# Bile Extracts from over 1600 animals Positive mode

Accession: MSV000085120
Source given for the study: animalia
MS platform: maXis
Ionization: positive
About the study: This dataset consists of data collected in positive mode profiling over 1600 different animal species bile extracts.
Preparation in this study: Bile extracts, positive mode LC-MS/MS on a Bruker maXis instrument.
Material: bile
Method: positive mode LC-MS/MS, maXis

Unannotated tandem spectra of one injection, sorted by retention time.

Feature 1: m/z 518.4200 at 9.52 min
416.313: 1000
430.334: 298
516.446: 283
417.313: 263
518.417: 237
402.298: 193
434.331: 177
414.302: 170
515.451: 158
476.378: 141
458.364: 131
178.089: 120
418.317: 110
237.180: 104

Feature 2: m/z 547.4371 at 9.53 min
547.430: 1000
545.416: 438
545.463: 398
462.355: 154
298.342: 152
544.449: 151
487.414: 147
505.398: 137
504.412: 128
504.379: 127
444.328: 115
205.049: 94
445.346: 91
544.384: 81

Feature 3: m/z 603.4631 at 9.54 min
603.470: 1000
601.445: 556
601.511: 424
600.458: 260
546.389: 163
545.369: 156
237.103: 120
542.423: 103
265.154: 95
561.413: 90
247.129: 89
433.294: 84
535.438: 84
539.421: 83

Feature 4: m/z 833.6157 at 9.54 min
833.605: 1000
226.949: 220
365.136: 178
158.965: 132
375.211: 120
831.612: 70
362.919: 61
337.098: 59
489.429: 53
227.958: 52
377.223: 49
772.603: 48
231.058: 48
830.637: 45

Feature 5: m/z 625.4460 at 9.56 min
625.446: 1000
622.027: 449
623.035: 168
311.291: 100
340.357: 85
540.006: 82
341.361: 53
622.518: 49
477.976: 48
623.494: 43
623.537: 43
216.919: 42
226.959: 42
623.437: 39

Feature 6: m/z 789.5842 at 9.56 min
789.584: 1000
337.100: 46
184.074: 43
787.567: 37
365.137: 32
226.948: 28
787.518: 25
787.618: 23
158.966: 19
376.216: 18
786.557: 16
366.138: 14
785.555: 13
786.631: 13

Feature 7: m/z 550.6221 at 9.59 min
550.627: 1000
267.193: 69
298.341: 46
548.411: 32
547.404: 25
547.464: 24
548.454: 21
299.351: 13
489.422: 10
268.192: 10
137.127: 8
547.361: 8
548.617: 8
473.375: 7

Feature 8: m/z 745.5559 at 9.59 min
745.557: 1000
743.579: 32
200.951: 21
609.442: 21
158.964: 15
613.474: 14
743.656: 14
375.200: 14
741.634: 11
270.977: 10
178.091: 9
743.477: 9
226.949: 9
293.140: 9

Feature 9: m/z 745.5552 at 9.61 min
745.556: 1000
743.524: 20
609.448: 18
200.955: 12
375.215: 12
226.951: 12
742.575: 9
337.107: 9
404.911: 7
179.090: 7
319.215: 6
743.410: 6
741.577: 5
218.915: 5

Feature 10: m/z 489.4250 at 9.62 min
489.428: 1000
486.494: 263
487.433: 235
487.504: 160
487.363: 124
158.964: 93
486.404: 84
406.287: 76
216.919: 68
447.335: 68
448.368: 64
449.296: 62
217.085: 56
446.361: 54

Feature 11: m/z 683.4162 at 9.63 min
683.418: 1000
680.696: 123
681.524: 117
375.213: 91
613.476: 88
340.362: 75
226.955: 61
681.430: 57
614.471: 56
628.425: 44
613.416: 44
341.343: 43
681.635: 43
680.615: 42

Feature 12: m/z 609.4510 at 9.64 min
341.211: 1000
609.452: 305
342.216: 205
343.214: 75
291.230: 68
200.955: 65
607.486: 18
340.194: 14
344.218: 13
606.508: 13
292.229: 13
375.196: 11
342.131: 10
